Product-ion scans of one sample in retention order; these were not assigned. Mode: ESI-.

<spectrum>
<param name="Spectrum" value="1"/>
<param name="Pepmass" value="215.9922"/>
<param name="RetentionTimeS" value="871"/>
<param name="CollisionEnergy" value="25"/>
<mz_values>125.8715 144.0072 157.8615 215.9917</mz_values>
<intensity_values>0.7 2.3 0.6 100.0</intensity_values>
</spectrum>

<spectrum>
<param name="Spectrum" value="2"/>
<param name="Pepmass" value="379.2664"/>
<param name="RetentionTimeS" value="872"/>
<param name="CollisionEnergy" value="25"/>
<mz_values>146.9592 174.9542 242.9419</mz_values>
<intensity_values>3.4 100.0 13.9</intensity_values>
</spectrum>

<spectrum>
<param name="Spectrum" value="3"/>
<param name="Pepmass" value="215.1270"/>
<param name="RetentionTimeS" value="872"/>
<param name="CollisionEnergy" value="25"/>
<mz_values>214.9582 215.0079 215.1256</mz_values>
<intensity_values>0.9 100.0 0.5</intensity_values>
</spectrum>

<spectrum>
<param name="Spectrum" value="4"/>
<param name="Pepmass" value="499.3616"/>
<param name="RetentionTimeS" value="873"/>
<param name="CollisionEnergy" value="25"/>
<mz_values>91.0295 97.0638 125.0954 158.9768 187.0951 226.9638 229.1688 243.1210 255.2308 261.1315 294.8844 397.7123 499.3603</mz_values>
<intensity_values>10.0 11.5 100.0 29.4 42.7 23.5 15.5 42.3 98.0 56.8 28.2 10.7 61.1</intensity_values>
</spectrum>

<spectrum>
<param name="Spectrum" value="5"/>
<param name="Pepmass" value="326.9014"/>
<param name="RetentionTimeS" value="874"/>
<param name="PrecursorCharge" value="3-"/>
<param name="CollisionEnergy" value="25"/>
<mz_values>87.6558 102.9469 108.9939 112.9840 116.4211 122.9494 146.8995 146.9368 174.9543 188.9643 190.8892 190.9259 258.9182 281.7812 301.5522 333.6154 410.4665</mz_values>
<intensity_values>3.2 20.4 3.2 3.9 3.3 4.5 9.0 100.0 3.8 3.2 4.1 82.8 6.1 3.4 8.8 3.3 3.2</intensity_values>
</spectrum>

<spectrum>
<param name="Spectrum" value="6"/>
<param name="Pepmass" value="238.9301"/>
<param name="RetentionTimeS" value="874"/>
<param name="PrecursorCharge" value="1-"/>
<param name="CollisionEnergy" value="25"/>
<mz_values>102.9551 112.9836 126.9031 141.1257 151.1104 170.1231 171.0092 195.1016 195.1366 212.8235 223.0260 227.2044</mz_values>
<intensity_values>100.0 7.9 8.0 2.4 4.6 2.5 4.1 4.8 8.4 2.5 11.7 8.3</intensity_values>
</spectrum>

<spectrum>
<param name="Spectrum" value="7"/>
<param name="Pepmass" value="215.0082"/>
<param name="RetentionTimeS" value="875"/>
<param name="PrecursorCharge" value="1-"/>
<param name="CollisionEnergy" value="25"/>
<mz_values>214.9587 215.0079</mz_values>
<intensity_values>0.8 100.0</intensity_values>
</spectrum>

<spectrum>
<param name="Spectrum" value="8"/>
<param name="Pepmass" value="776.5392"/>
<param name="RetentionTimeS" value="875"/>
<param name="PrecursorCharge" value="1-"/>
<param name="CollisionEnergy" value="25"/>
<mz_values>126.9032 301.5399</mz_values>
<intensity_values>100.0 2.5</intensity_values>
</spectrum>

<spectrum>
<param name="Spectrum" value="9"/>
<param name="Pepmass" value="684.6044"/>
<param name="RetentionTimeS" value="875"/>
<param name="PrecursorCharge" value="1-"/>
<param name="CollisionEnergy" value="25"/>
<mz_values>90.0221 102.9550 112.9833 331.2387 347.3958 674.6832</mz_values>
<intensity_values>57.1 84.3 100.0 61.3 63.3 65.5</intensity_values>
</spectrum>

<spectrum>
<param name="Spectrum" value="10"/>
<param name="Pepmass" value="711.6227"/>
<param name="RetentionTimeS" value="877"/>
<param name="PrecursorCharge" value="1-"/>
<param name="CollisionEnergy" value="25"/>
<mz_values>81.7942 84.3377 112.9841 169.1626 228.5422 270.6338 303.5662 331.3164</mz_values>
<intensity_values>42.4 48.2 56.0 41.9 100.0 48.7 44.8 50.3</intensity_values>
</spectrum>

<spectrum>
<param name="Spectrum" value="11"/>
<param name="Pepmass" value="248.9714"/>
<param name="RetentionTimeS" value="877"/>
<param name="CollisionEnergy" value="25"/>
<mz_values>112.9838 136.9079 180.9107 248.9714</mz_values>
<intensity_values>100.0 2.5 5.1 93.7</intensity_values>
</spectrum>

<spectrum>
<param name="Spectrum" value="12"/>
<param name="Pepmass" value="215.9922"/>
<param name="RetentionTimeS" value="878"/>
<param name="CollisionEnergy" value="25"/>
<mz_values>144.0072 215.9918</mz_values>
<intensity_values>2.1 100.0</intensity_values>
</spectrum>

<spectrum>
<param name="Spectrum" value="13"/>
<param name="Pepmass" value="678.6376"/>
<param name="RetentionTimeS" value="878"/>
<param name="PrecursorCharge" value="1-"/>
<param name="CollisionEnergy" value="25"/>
<mz_values>86.7745 87.6524 111.1279 301.5383</mz_values>
<intensity_values>29.6 31.0 25.0 100.0</intensity_values>
</spectrum>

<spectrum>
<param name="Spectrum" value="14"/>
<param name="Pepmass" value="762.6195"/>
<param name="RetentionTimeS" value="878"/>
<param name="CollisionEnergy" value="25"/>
<mz_values>112.9837 126.9031 255.2309 283.2403 316.3428 327.2314 458.5628 579.5663</mz_values>
<intensity_values>100.0 42.7 5.6 3.7 3.2 9.4 3.4 3.4</intensity_values>
</spectrum>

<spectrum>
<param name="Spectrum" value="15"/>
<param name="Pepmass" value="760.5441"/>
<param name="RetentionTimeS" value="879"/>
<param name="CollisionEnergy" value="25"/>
<mz_values>89.8372 126.9032 128.3576 139.7660 149.3908 149.7424 227.3164 301.5466 375.6703 432.7646</mz_values>
<intensity_values>4.7 100.0 5.5 4.3 4.3 4.1 9.3 11.5 4.7 4.8</intensity_values>
</spectrum>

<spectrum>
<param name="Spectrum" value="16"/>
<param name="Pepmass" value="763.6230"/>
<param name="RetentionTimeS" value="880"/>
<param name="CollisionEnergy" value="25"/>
<mz_values>89.9258 112.9839 113.9870 126.9030 218.2292 627.5140 717.5692 733.9333</mz_values>
<intensity_values>6.3 100.0 9.0 34.1 5.7 20.0 8.0 7.5</intensity_values>
</spectrum>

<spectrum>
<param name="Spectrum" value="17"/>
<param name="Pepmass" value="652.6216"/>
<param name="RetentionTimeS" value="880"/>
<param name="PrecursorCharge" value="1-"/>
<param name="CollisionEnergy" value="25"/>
<mz_values>76.1917 78.2573 82.9445 83.6603 535.2693</mz_values>
<intensity_values>95.7 83.8 75.6 91.6 100.0</intensity_values>
</spectrum>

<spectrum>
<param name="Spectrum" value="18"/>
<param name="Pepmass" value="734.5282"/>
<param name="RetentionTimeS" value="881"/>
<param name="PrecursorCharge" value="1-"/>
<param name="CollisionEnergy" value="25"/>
<mz_values>77.9906 126.9033 144.9050 461.0197</mz_values>
<intensity_values>2.6 100.0 2.7 2.7</intensity_values>
</spectrum>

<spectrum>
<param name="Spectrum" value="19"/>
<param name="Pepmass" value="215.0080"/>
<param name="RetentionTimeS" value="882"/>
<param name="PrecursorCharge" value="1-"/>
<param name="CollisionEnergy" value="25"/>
<mz_values>214.9581 215.0078 215.0470 215.0565 215.1269</mz_values>
<intensity_values>0.6 100.0 0.7 0.8 0.6</intensity_values>
</spectrum>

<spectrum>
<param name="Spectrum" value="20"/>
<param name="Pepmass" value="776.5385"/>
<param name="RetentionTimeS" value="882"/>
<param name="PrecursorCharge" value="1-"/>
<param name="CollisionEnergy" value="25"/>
<mz_values>126.9031</mz_values>
<intensity_values>100.0</intensity_values>
</spectrum>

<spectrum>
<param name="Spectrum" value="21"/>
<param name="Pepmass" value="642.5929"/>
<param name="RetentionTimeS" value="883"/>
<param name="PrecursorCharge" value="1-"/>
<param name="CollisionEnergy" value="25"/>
<mz_values>76.3630 94.7242 113.2368 138.4540 142.3213 144.2071 277.8716 284.6510 612.9339</mz_values>
<intensity_values>83.3 89.0 82.4 72.4 92.8 75.3 100.0 86.4 87.8</intensity_values>
</spectrum>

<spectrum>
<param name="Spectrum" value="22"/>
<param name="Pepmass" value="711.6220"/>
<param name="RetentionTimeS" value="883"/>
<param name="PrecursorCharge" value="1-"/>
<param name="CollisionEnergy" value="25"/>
<mz_values>75.6699 83.4139 89.8467 108.2042 114.3419 127.2368 191.2633 199.8239 306.9702 525.4644</mz_values>
<intensity_values>91.2 77.9 96.6 89.9 85.6 84.3 87.2 89.1 99.7 100.0</intensity_values>
</spectrum>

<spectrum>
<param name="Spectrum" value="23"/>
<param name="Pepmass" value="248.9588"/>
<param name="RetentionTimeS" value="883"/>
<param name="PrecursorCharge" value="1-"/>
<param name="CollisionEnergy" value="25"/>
<mz_values>112.9838 136.9084 180.9109</mz_values>
<intensity_values>100.0 2.7 5.8</intensity_values>
</spectrum>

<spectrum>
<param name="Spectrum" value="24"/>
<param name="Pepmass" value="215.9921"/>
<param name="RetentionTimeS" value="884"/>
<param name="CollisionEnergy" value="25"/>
<mz_values>144.0072 172.0021 215.9917</mz_values>
<intensity_values>2.4 0.5 100.0</intensity_values>
</spectrum>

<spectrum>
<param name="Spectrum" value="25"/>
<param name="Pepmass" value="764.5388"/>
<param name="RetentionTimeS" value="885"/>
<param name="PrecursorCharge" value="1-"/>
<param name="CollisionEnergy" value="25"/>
<mz_values>95.8879 101.9444 112.9841 126.9031 227.2713 547.4026 584.0030 628.5150</mz_values>
<intensity_values>5.4 6.1 14.6 100.0 19.5 7.4 7.0 6.9</intensity_values>
</spectrum>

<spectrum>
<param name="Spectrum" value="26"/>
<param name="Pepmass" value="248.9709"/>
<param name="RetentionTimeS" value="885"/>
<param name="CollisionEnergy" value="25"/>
<mz_values>112.9838 180.9109 248.9713</mz_values>
<intensity_values>100.0 7.1 74.6</intensity_values>
</spectrum>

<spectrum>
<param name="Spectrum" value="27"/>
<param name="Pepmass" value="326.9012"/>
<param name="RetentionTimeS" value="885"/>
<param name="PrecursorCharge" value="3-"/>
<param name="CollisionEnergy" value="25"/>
<mz_values>78.6697 89.2487 102.9471 122.9490 146.8993 146.9368 190.9261 258.9131 309.8674 507.1728</mz_values>
<intensity_values>4.7 4.3 19.7 5.0 6.8 100.0 93.0 7.0 5.0 4.8</intensity_values>
</spectrum>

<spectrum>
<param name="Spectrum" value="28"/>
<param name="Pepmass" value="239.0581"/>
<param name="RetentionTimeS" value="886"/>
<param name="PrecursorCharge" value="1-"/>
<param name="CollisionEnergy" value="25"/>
<mz_values>91.0204 102.9551 126.9033 195.1370 223.0263 239.0583</mz_values>
<intensity_values>3.8 31.8 3.0 3.9 100.0 2.1</intensity_values>
</spectrum>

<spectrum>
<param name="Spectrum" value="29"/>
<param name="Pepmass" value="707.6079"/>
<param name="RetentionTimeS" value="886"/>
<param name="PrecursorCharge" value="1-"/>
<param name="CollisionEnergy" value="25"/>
<mz_values>110.9424 251.1928 330.9299 596.4448</mz_values>
<intensity_values>81.8 77.0 61.6 100.0</intensity_values>
</spectrum>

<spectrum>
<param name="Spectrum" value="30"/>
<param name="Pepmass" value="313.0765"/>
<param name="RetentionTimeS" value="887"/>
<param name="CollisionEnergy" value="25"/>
<mz_values>75.0070 75.0264 86.0957 91.0204 92.9998 110.9387 174.9546 176.8985 192.9035 204.1273 244.8875 255.2303 269.2106 297.0457</mz_values>
<intensity_values>21.8 3.0 3.2 100.0 12.4 3.7 4.0 16.1 3.7 3.2 11.5 5.8 5.9 7.9</intensity_values>
</spectrum>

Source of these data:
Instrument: Thermo Q Exactive Plus Orbitrap
Run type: pooled QC
Method: negative mode, reversed phase C18
This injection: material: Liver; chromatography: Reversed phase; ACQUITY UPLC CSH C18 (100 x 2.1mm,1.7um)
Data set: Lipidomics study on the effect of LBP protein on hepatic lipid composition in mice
